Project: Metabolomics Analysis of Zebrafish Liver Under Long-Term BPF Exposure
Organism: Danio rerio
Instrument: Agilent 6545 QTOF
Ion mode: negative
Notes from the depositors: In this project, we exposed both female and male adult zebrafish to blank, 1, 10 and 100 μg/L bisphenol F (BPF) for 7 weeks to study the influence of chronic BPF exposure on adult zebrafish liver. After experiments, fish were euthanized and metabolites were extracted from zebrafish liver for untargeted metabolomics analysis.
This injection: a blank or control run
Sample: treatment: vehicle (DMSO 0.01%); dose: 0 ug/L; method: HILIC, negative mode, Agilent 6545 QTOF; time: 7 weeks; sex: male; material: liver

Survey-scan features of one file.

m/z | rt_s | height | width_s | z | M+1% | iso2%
377.0 | 269 | 6.2e2 | 25 | - | - | -
299.0 | 270 | 2.9e3 | 22 | - | - | -
343.1 | 270 | 5.9e2 | 7 | - | - | -
182.1 | 271 | 4.3e2 | 17 | - | - | -
91.0 | 272 | 2.4e3 | 17 | - | - | -
302.0 | 273 | 1.4e3 | 7 | - | - | -
150.0 | 273 | 5.8e2 | 9 | - | - | -
301.0 | 273 | 4.3e2 | 18 | - | - | -
125.0 | 274 | 4.8e4 | 22 | 1 | 2 | 3
128.0 | 274 | 9.7e3 | 6 | 1 | 7 | -
80.0 | 274 | 9.0e2 | 23 | - | - | -
236.1 | 274 | 6.9e2 | 6 | - | - | -
144.0 | 275 | 9.1e2 | 6 | - | - | -
189.0 | 276 | 9.5e3 | 4 | 1 | 8 | -
138.0 | 276 | 1.4e3 | 6 | - | - | -
203.1 | 276 | 6.0e2 | 6 | - | - | -
209.0 | 276 | 5.1e2 | 15 | - | - | -
179.1 | 277 | 5.8e3 | 6 | 1 | 5 | 14
146.0 | 277 | 3.1e3 | 7 | - | - | -
148.0 | 277 | 1.3e3 | 8 | - | - | -
151.0 | 277 | 1.0e3 | 7 | - | - | -
306.1 | 277 | 5.1e2 | 6 | - | - | -
173.1 | 277 | 4.5e2 | 6 | - | - | -
159.1 | 278 | 9.4e2 | 6 | - | - | -
203.1 | 279 | 1.0e3 | 6 | - | - | -
187.1 | 279 | 9.1e2 | 6 | - | - | -
322.1 | 279 | 6.4e2 | 9 | - | - | -
102.1 | 279 | 4.6e2 | 8 | - | - | -
195.0 | 280 | 5.5e2 | 5 | - | - | -
336.9 | 281 | 9.6e2 | 19 | - | - | -
115.1 | 281 | 4.5e2 | 14 | - | - | -
202.1 | 282 | 4.7e2 | 7 | - | - | -
97.0 | 283 | 6.3e2 | 12 | - | - | -
330.9 | 284 | 6.6e2 | 7 | - | - | -
143.1 | 284 | 4.3e2 | 28 | - | - | -
80.9 | 285 | 9.0e3 | 7 | - | - | -
78.9 | 285 | 7.0e3 | 8 | - | - | -
252.9 | 285 | 4.3e3 | 7 | 1 | 9 | -
254.9 | 285 | 4.0e3 | 8 | - | - | -
270.9 | 285 | 2.2e3 | 9 | - | - | -
272.9 | 285 | 2.2e3 | 8 | - | - | -
332.9 | 285 | 8.7e2 | 8 | - | - | -
142.9 | 285 | 8.6e2 | 6 | - | - | -
140.9 | 285 | 7.4e2 | 7 | - | - | -
302.7 | 285 | 4.5e2 | 5 | - | - | -
304.7 | 286 | 5.2e2 | 5 | - | - | -
306.7 | 286 | 4.8e2 | 5 | - | - | -
146.1 | 289 | 1.1e3 | 7 | - | - | -
211.0 | 290 | 3.2e3 | 3 | - | - | -
320.0 | 290 | 6.5e2 | 5 | - | - | -
155.0 | 290 | 6.2e2 | 7 | - | - | -
173.0 | 292 | 4.5e3 | 12 | 1 | 10 | 10
153.0 | 292 | 1.1e3 | 7 | - | - | -
154.9 | 292 | 8.1e2 | 11 | - | - | -
410.0 | 292 | 6.5e2 | 5 | - | - | -
327.0 | 292 | 4.3e2 | 5 | - | - | -
211.0 | 293 | 7.7e3 | 6 | 1 | 7 | 4
236.1 | 293 | 6.8e2 | 6 | - | - | -
411.0 | 293 | 4.9e2 | 6 | - | - | -
290.0 | 294 | 6.8e2 | 4 | - | - | -
116.1 | 295 | 3.0e3 | 7 | - | - | -
171.1 | 296 | 1.3e3 | 5 | - | - | -
105.0 | 296 | 5.1e2 | 9 | - | - | -
180.0 | 297 | 4.5e2 | 8 | - | - | -
171.1 | 298 | 1.7e3 | 6 | - | - | -
115.1 | 298 | 5.0e2 | 13 | - | - | -
114.1 | 299 | 1.7e3 | 9 | - | - | -
173.1 | 299 | 6.3e2 | 6 | - | - | -
125.9 | 299 | 6.3e2 | 17 | - | - | -
346.9 | 299 | 6.2e2 | 15 | - | - | -
348.9 | 299 | 4.7e2 | 13 | - | - | -
138.0 | 299 | 4.4e2 | 11 | - | - | -
246.1 | 300 | 6.9e2 | 10 | - | - | -
134.9 | 300 | 6.1e2 | 11 | - | - | -
318.1 | 300 | 4.5e2 | 7 | - | - | -
97.0 | 301 | 1.0e4 | 8 | - | - | -
282.1 | 301 | 1.3e3 | 10 | - | - | -
134.9 | 301 | 5.9e2 | 8 | - | - | -
131.0 | 301 | 5.5e2 | 14 | - | - | -
227.0 | 302 | 4.3e3 | 14 | - | - | -
99.0 | 302 | 3.2e3 | 8 | - | - | -
197.8 | 302 | 1.8e3 | 6 | - | - | -
195.8 | 302 | 1.6e3 | 6 | - | - | -
199.8 | 302 | 9.7e2 | 6 | - | - | -
255.8 | 302 | 6.7e2 | 7 | - | - | -
132.9 | 302 | 5.3e2 | 8 | - | - | -
132.0 | 302 | 4.9e2 | 14 | - | - | -
138.0 | 303 | 2.7e3 | 5 | - | - | -
215.0 | 303 | 7.7e2 | 22 | - | - | -
257.8 | 303 | 6.5e2 | 7 | - | - | -
288.9 | 303 | 4.8e2 | 13 | - | - | -
212.0 | 303 | 4.7e2 | 9 | - | - | -
210.9 | 304 | 3.5e3 | 14 | 1 | 17 | -
229.0 | 304 | 1.5e3 | 15 | - | - | -
286.9 | 304 | 1.0e3 | 15 | - | - | -
312.9 | 304 | 4.4e2 | 8 | - | - | -
208.9 | 305 | 7.6e3 | 14 | 1 | 9 | -
170.8 | 305 | 1.2e3 | 12 | - | - | -
149.0 | 306 | 4.9e2 | 12 | - | - | -
115.1 | 307 | 5.2e2 | 34 | - | - | -
123.9 | 308 | 6.9e2 | 18 | - | - | -
167.0 | 308 | 4.3e2 | 10 | - | - | -
135.0 | 310 | 5.7e3 | 8 | - | - | -
312.0 | 310 | 6.4e2 | 11 | - | - | -
309.0 | 312 | 7.5e2 | 9 | - | - | -
184.1 | 313 | 5.2e2 | 74 | - | - | -
345.0 | 314 | 5.0e2 | 8 | - | - | -
337.9 | 315 | 1.3e3 | 91 | - | - | -
336.9 | 315 | 8.4e2 | 24 | - | - | -
339.9 | 315 | 6.1e2 | 80 | - | - | -
310.9 | 315 | 5.0e2 | 22 | - | - | -
310.1 | 316 | 2.1e3 | 7 | 1 | 17 | -
154.9 | 316 | 1.2e3 | 25 | - | - | -
232.9 | 316 | 1.2e3 | 28 | - | - | -
174.0 | 316 | 7.4e2 | 25 | - | - | -
132.0 | 317 | 4.5e2 | 9 | - | - | -
88.0 | 318 | 7.3e2 | 8 | - | - | -
225.1 | 318 | 6.9e2 | 10 | - | - | -
131.0 | 318 | 6.4e2 | 8 | - | - | -
179.1 | 319 | 3.4e3 | 10 | - | - | -
96.0 | 319 | 9.7e2 | 96 | - | - | -
305.0 | 319 | 6.0e2 | 8 | - | - | -
173.0 | 320 | 3.0e3 | 29 | - | - | -
173.1 | 320 | 5.1e2 | 11 | - | - | -
237.1 | 320 | 4.8e2 | 35 | - | - | -
354.0 | 321 | 1.9e3 | 9 | - | - | -
180.1 | 322 | 3.0e3 | 9 | 1 | 12 | -
173.0 | 326 | 6.8e3 | 26 | - | - | -
165.0 | 326 | 1.9e3 | 10 | - | - | -
280.1 | 328 | 1.8e3 | 7 | - | - | -
194.9 | 329 | 1.6e3 | 51 | 1 | 17 | -
252.1 | 329 | 4.6e2 | 6 | - | - | -
127.1 | 329 | 4.3e2 | 6 | - | - | -
175.0 | 330 | 5.1e2 | 28 | - | - | -
135.0 | 331 | 1.2e4 | 9 | 1 | 5 | -
168.1 | 331 | 1.4e3 | 5 | - | - | -
309.0 | 331 | 1.1e3 | 7 | - | - | -
239.0 | 331 | 7.3e2 | 7 | - | - | -
335.0 | 331 | 4.9e2 | 7 | - | - | -
89.0 | 332 | 1.4e3 | 12 | - | - | -
102.1 | 332 | 9.0e2 | 10 | - | - | -
342.0 | 332 | 7.6e2 | 7 | - | - | -
129.0 | 334 | 1.3e3 | 61 | - | - | -
348.1 | 335 | 1.2e3 | 7 | - | - | -
315.1 | 335 | 6.7e2 | 5 | - | - | -
167.0 | 336 | 6.6e3 | 7 | 1 | 18 | -
154.0 | 336 | 3.1e3 | 7 | - | - | -
347.1 | 336 | 4.8e2 | 6 | - | - | -
85.0 | 337 | 5.1e2 | 8 | - | - | -
384.1 | 339 | 5.4e2 | 4 | - | - | -
391.1 | 341 | 6.2e3 | 9 | 1 | 15 | -
403.0 | 341 | 1.5e3 | 12 | - | - | -
390.1 | 341 | 1.3e3 | 8 | - | - | -
487.1 | 341 | 1.0e3 | 10 | - | - | -
203.1 | 342 | 2.5e5 | 11 | 1 | 5 | 1
104.0 | 342 | 6.8e3 | 56 | - | - | -
383.1 | 342 | 4.1e3 | 11 | 1 | 14 | 14
415.1 | 342 | 3.3e3 | 6 | 1 | 19 | -
414.1 | 342 | 7.5e2 | 6 | - | - | -
307.0 | 342 | 5.5e2 | 9 | - | - | -
99.0 | 343 | 2.4e3 | 12 | - | - | -
171.0 | 343 | 1.7e3 | 10 | - | - | -
395.1 | 344 | 2.0e3 | 14 | 1 | 19 | -
113.0 | 345 | 2.1e3 | 14 | - | - | -
85.0 | 347 | 4.5e2 | 8 | - | - | -
165.0 | 349 | 7.1e2 | 13 | - | - | -
245.0 | 350 | 5.7e3 | 8 | 1 | 7 | -
85.0 | 350 | 5.0e2 | 4 | - | - | -
344.1 | 350 | 4.8e2 | 6 | - | - | -
209.0 | 351 | 9.0e2 | 23 | - | - | -
191.0 | 352 | 2.2e3 | 70 | - | - | -
784.2 | 352 | 1.1e3 | 9 | 1 | 39 | -
116.9 | 352 | 9.7e2 | 57 | - | - | -
283.2 | 352 | 7.0e2 | 31 | - | - | -
361.0 | 353 | 2.7e3 | 13 | 1 | 17 | -
217.0 | 353 | 1.2e3 | 27 | - | - | -
215.0 | 354 | 3.8e3 | 16 | 1 | 8 | -
101.0 | 354 | 2.8e3 | 23 | - | - | -
149.0 | 354 | 7.1e2 | 13 | - | - | -
349.2 | 354 | 5.9e2 | 14 | - | - | -
463.1 | 354 | 5.3e2 | 14 | - | - | -
546.2 | 354 | 5.2e2 | 8 | - | - | -
179.1 | 355 | 2.5e4 | 12 | 1 | 5 | 1
89.0 | 355 | 1.5e4 | 16 | 1 | 3 | -
119.0 | 355 | 6.8e3 | 28 | 1 | 5 | -
367.1 | 355 | 5.1e3 | 9 | 1 | 14 | -
71.0 | 355 | 3.5e3 | 17 | - | - | -
547.2 | 355 | 2.3e3 | 8 | 1 | 19 | -
283.0 | 355 | 1.2e3 | 14 | - | - | -
366.1 | 355 | 1.1e3 | 10 | - | - | -
227.0 | 355 | 9.4e2 | 15 | - | - | -
360.0 | 355 | 7.3e2 | 12 | - | - | -
225.1 | 355 | 5.7e2 | 26 | - | - | -
359.1 | 356 | 7.4e3 | 10 | 1 | 12 | -
161.0 | 356 | 3.6e3 | 16 | - | - | -
113.0 | 356 | 3.2e3 | 13 | - | - | -
131.0 | 356 | 9.9e2 | 17 | - | - | -
195.1 | 357 | 9.1e3 | 8 | 1 | 7 | -
143.0 | 357 | 2.1e3 | 9 | - | - | -
107.0 | 357 | 4.4e2 | 10 | - | - | -
101.0 | 358 | 2.8e3 | 7 | - | - | -
310.1 | 360 | 2.4e3 | 6 | - | - | -
383.1 | 360 | 1.5e3 | 8 | 1 | 22 | -
298.1 | 361 | 1.4e4 | 5 | 1 | 10 | -
118.1 | 362 | 1.8e4 | 7 | 1 | 4 | -
310.1 | 362 | 1.1e3 | 6 | - | - | -
292.0 | 362 | 1.1e3 | 6 | - | - | -
292.1 | 362 | 5.6e2 | 4 | - | - | -
74.0 | 362 | 5.5e2 | 7 | - | - | -
130.1 | 363 | 6.8e3 | 8 | 1 | 4 | -
165.0 | 363 | 1.6e3 | 9 | - | - | -
128.0 | 363 | 4.7e2 | 7 | - | - | -
88.0 | 364 | 1.5e4 | 8 | 1 | 3 | -
174.0 | 364 | 2.1e3 | 11 | - | - | -
304.1 | 364 | 1.5e3 | 5 | - | - | -
124.0 | 366 | 3.1e4 | 3 | - | - | -
87.0 | 366 | 1.3e3 | 13 | - | - | -
175.0 | 367 | 1.2e5 | 7 | 1 | 4 | 1
115.0 | 367 | 1.6e3 | 8 | - | - | -
316.0 | 367 | 5.3e2 | 5 | - | - | -
351.1 | 368 | 4.4e3 | 6 | 1 | 14 | -
300.0 | 369 | 7.5e3 | 11 | 1 | 9 | 4
318.1 | 370 | 2.0e3 | 9 | - | - | -
359.0 | 370 | 8.7e2 | 7 | - | - | -
171.0 | 371 | 1.6e3 | 8 | - | - | -
381.1 | 371 | 5.4e2 | 5 | - | - | -
124.0 | 372 | 2.6e5 | 10 | 1 | 2 | 3
249.0 | 373 | 1.5e4 | 9 | 1 | 5 | 6
80.0 | 373 | 5.8e3 | 10 | - | - | -
499.1 | 373 | 1.1e3 | 14 | - | - | -
624.1 | 373 | 6.6e2 | 14 | - | - | -
168.0 | 374 | 7.6e2 | 8 | - | - | -
999.1 | 374 | 5.7e2 | 10 | - | - | -
874.1 | 375 | 6.5e2 | 12 | - | - | -
749.1 | 376 | 5.2e2 | 13 | - | - | -
195.0 | 378 | 1.6e3 | 5 | - | - | -
403.6 | 380 | 1.4e3 | 9 | - | - | -
195.1 | 381 | 3.2e3 | 4 | 1 | 8 | -
808.1 | 381 | 1.9e3 | 8 | 1 | 24 | -
404.1 | 381 | 5.5e2 | 6 | - | - | -
279.1 | 382 | 8.9e2 | 9 | - | - | -
298.0 | 383 | 3.6e3 | 7 | 1 | 14 | -
271.0 | 383 | 4.7e2 | 8 | - | - | -
209.0 | 383 | 4.7e2 | 4 | - | - | -
255.2 | 385 | 1.2e3 | 24 | - | - | -
209.0 | 385 | 5.2e2 | 18 | - | - | -
270.1 | 386 | 9.0e2 | 6 | - | - | -
154.1 | 388 | 6.3e3 | 14 | 1 | 8 | -
145.1 | 389 | 4.0e4 | 8 | 1 | 5 | -
291.1 | 389 | 1.8e3 | 6 | - | - | -
91.0 | 389 | 1.8e3 | 17 | - | - | -
127.1 | 389 | 1.3e3 | 7 | - | - | -
300.1 | 389 | 7.5e2 | 7 | - | - | -
195.1 | 390 | 5.6e3 | 14 | - | - | -
313.1 | 390 | 8.8e2 | 7 | - | - | -
319.0 | 391 | 2.3e3 | 11 | - | - | -
205.0 | 394 | 9.8e2 | 8 | - | - | -
487.2 | 394 | 8.3e2 | 7 | - | - | -
231.1 | 394 | 4.9e2 | 8 | - | - | -
131.0 | 395 | 6.0e3 | 8 | - | - | -
305.0 | 395 | 1.2e3 | 8 | - | - | -
113.0 | 395 | 6.7e2 | 7 | - | - | -
115.1 | 396 | 5.1e2 | 70 | - | - | -
473.2 | 397 | 8.7e2 | 8 | - | - | -
173.0 | 398 | 4.8e3 | 13 | 1 | 11 | -
664.1 | 399 | 2.2e3 | 9 | 1 | 26 | -
191.0 | 399 | 1.9e3 | 27 | - | - | -
341.1 | 399 | 1.0e3 | 19 | - | - | -
209.0 | 399 | 8.9e2 | 14 | - | - | -
154.9 | 399 | 7.8e2 | 12 | - | - | -
232.9 | 399 | 7.8e2 | 12 | - | - | -
496.2 | 399 | 5.0e2 | 9 | - | - | -
129.0 | 400 | 8.2e2 | 26 | - | - | -
104.0 | 401 | 3.6e3 | 6 | - | - | -
161.0 | 401 | 2.7e3 | 13 | - | - | -
147.0 | 401 | 1.8e3 | 30 | - | - | -
278.0 | 401 | 1.1e3 | 6 | - | - | -
446.2 | 401 | 7.5e2 | 5 | - | - | -
116.9 | 401 | 6.7e2 | 28 | - | - | -
83.0 | 401 | 5.4e2 | 32 | - | - | -
286.1 | 402 | 1.5e3 | 10 | - | - | -
179.1 | 402 | 6.6e2 | 18 | - | - | -
91.0 | 403 | 1.7e3 | 18 | - | - | -
236.0 | 404 | 7.6e2 | 6 | - | - | -
173.0 | 404 | 6.0e2 | 9 | - | - | -
87.0 | 404 | 4.7e2 | 13 | - | - | -
424.0 | 405 | 1.2e3 | 6 | - | - | -
346.1 | 406 | 1.5e4 | 7 | 1 | 10 | -
688.2 | 406 | 6.4e2 | 5 | - | - | -
189.0 | 407 | 1.8e3 | 6 | - | - | -
266.9 | 407 | 1.5e3 | 6 | - | - | -
453.1 | 407 | 7.6e2 | 5 | - | - | -
653.1 | 408 | 1.0e3 | 6 | - | - | -
111.0 | 409 | 5.3e3 | 7 | - | - | -
79.0 | 409 | 2.6e3 | 8 | - | - | -
418.1 | 409 | 1.2e3 | 6 | - | - | -
188.1 | 409 | 4.8e2 | 6 | - | - | -
382.6 | 409 | 4.3e2 | 6 | - | - | -
306.1 | 410 | 5.1e4 | 8 | 1 | 8 | 3
613.2 | 410 | 6.5e2 | 7 | - | - | -
174.1 | 411 | 1.9e3 | 5 | - | - | -
488.2 | 411 | 1.4e3 | 9 | - | - | -
258.0 | 411 | 6.8e2 | 6 | - | - | -
131.1 | 412 | 1.2e3 | 8 | - | - | -
214.0 | 413 | 1.1e3 | 9 | - | - | -
662.1 | 414 | 1.1e4 | 8 | 1 | 22 | 5
540.1 | 414 | 2.8e3 | 8 | 1 | 18 | -
102.1 | 414 | 2.0e3 | 11 | - | - | -
969.2 | 414 | 4.8e2 | 7 | - | - | -
146.0 | 415 | 4.8e4 | 11 | 1 | 5 | 1
128.0 | 416 | 1.1e3 | 11 | - | - | -
809.2 | 416 | 6.4e2 | 7 | - | - | -
293.1 | 417 | 9.5e2 | 8 | - | - | -
281.0 | 417 | 5.6e2 | 7 | - | - | -
267.1 | 418 | 1.3e3 | 11 | - | - | -
174.0 | 419 | 6.2e3 | 6 | - | - | -
320.0 | 420 | 1.5e3 | 6 | - | - | -
174.0 | 422 | 3.6e3 | 5 | - | - | -
194.9 | 422 | 1.0e3 | 37 | - | - | -
91.0 | 423 | 1.6e3 | 13 | - | - | -
88.0 | 424 | 1.3e3 | 10 | - | - | -
83.0 | 424 | 6.0e2 | 40 | - | - | -
132.0 | 425 | 3.3e4 | 9 | 1 | 4 | 1
166.0 | 426 | 7.3e2 | 10 | - | - | -
97.0 | 427 | 1.7e3 | 9 | - | - | -
179.1 | 427 | 1.4e3 | 9 | - | - | -
182.1 | 427 | 4.6e2 | 6 | - | - | -
244.1 | 428 | 1.5e3 | 7 | - | - | -
154.1 | 428 | 1.3e3 | 10 | - | - | -
255.2 | 428 | 1.2e3 | 573 | - | - | -
103.0 | 428 | 8.0e2 | 19 | - | - | -
173.0 | 430 | 2.9e3 | 17 | - | - | -
117.0 | 430 | 2.3e3 | 7 | - | - | -
168.0 | 430 | 1.1e3 | 7 | - | - | -
116.9 | 430 | 7.5e2 | 26 | - | - | -
154.9 | 430 | 5.5e2 | 20 | - | - | -
209.0 | 431 | 4.5e2 | 7 | - | - | -
327.0 | 432 | 1.6e3 | 6 | - | - | -
193.0 | 432 | 5.3e2 | 17 | - | - | -
171.0 | 433 | 8.3e3 | 6 | - | - | -
345.0 | 433 | 8.1e2 | 6 | - | - | -
343.0 | 433 | 5.8e2 | 5 | - | - | -
213.0 | 433 | 4.5e2 | 4 | - | - | -
91.0 | 435 | 1.6e3 | 8 | - | - | -
558.1 | 435 | 1.1e3 | 7 | - | - | -
536.1 | 435 | 4.3e2 | 7 | - | - | -
145.0 | 436 | 2.3e4 | 8 | 1 | 5 | 12
101.0 | 437 | 4.5e3 | 9 | - | - | -
323.0 | 437 | 3.5e3 | 9 | 1 | 11 | -
319.0 | 438 | 5.4e2 | 7 | - | - | -
649.2 | 439 | 6.3e2 | 8 | - | - | -
504.2 | 441 | 6.6e2 | 15 | - | - | -
401.0 | 441 | 5.2e2 | 11 | - | - | -
169.0 | 442 | 5.7e2 | 8 | - | - | -
91.0 | 443 | 1.6e3 | 9 | - | - | -
606.1 | 444 | 8.3e3 | 7 | 1 | 16 | 4
161.0 | 444 | 1.3e3 | 21 | - | - | -
239.0 | 444 | 4.7e2 | 5 | - | - | -
503.2 | 446 | 3.3e3 | 16 | - | - | -
341.1 | 446 | 1.7e3 | 18 | - | - | -
210.0 | 446 | 8.8e2 | 8 | - | - | -
426.0 | 447 | 5.1e3 | 10 | 1 | 11 | -
347.0 | 448 | 6.0e3 | 9 | 1 | 10 | -
229.0 | 449 | 1.2e3 | 9 | - | - | -
425.0 | 449 | 5.7e2 | 6 | - | - | -
91.0 | 450 | 1.6e3 | 12 | - | - | -
613.1 | 450 | 7.7e2 | 7 | - | - | -
307.0 | 450 | 5.1e2 | 5 | - | - | -
202.0 | 452 | 7.2e2 | 6 | - | - | -
237.0 | 453 | 7.2e2 | 7 | - | - | -
252.9 | 453 | 6.5e2 | 6 | - | - | -
174.9 | 454 | 1.2e3 | 20 | - | - | -
124.0 | 456 | 7.5e2 | 10 | - | - | -
106.0 | 456 | 5.0e2 | 21 | - | - | -
222.0 | 457 | 8.8e2 | 9 | - | - | -
254.9 | 457 | 8.6e2 | 15 | - | - | -
196.0 | 457 | 6.7e2 | 10 | - | - | -
140.0 | 457 | 6.0e2 | 10 | - | - | -
133.0 | 458 | 4.8e4 | 14 | 1 | 3 | 6
115.0 | 458 | 2.4e3 | 16 | - | - | -
89.0 | 458 | 4.8e2 | 21 | - | - | -
97.0 | 459 | 7.3e3 | 15 | - | - | -
207.0 | 459 | 2.7e3 | 9 | - | - | -
153.0 | 459 | 2.2e3 | 10 | - | - | -
79.0 | 459 | 1.9e3 | 15 | - | - | -
292.9 | 459 | 8.5e2 | 9 | - | - | -
231.0 | 459 | 7.7e2 | 9 | - | - | -
196.9 | 459 | 7.3e2 | 14 | - | - | -
106.0 | 459 | 4.5e2 | 10 | - | - | -
84.0 | 460 | 6.5e3 | 504 | - | - | -
194.9 | 460 | 1.9e3 | 12 | - | - | -
322.0 | 461 | 4.4e2 | 4 | - | - | -
357.0 | 463 | 1.1e3 | 8 | - | - | -
259.0 | 464 | 2.0e3 | 13 | - | - | -
91.0 | 466 | 1.6e3 | 9 | - | - | -
367.0 | 470 | 5.3e2 | 8 | - | - | -
565.0 | 471 | 5.8e3 | 8 | 1 | 14 | -
289.0 | 471 | 2.6e3 | 8 | - | - | -
163.0 | 471 | 1.6e3 | 24 | - | - | -
665.2 | 473 | 2.9e3 | 16 | 1 | 26 | -
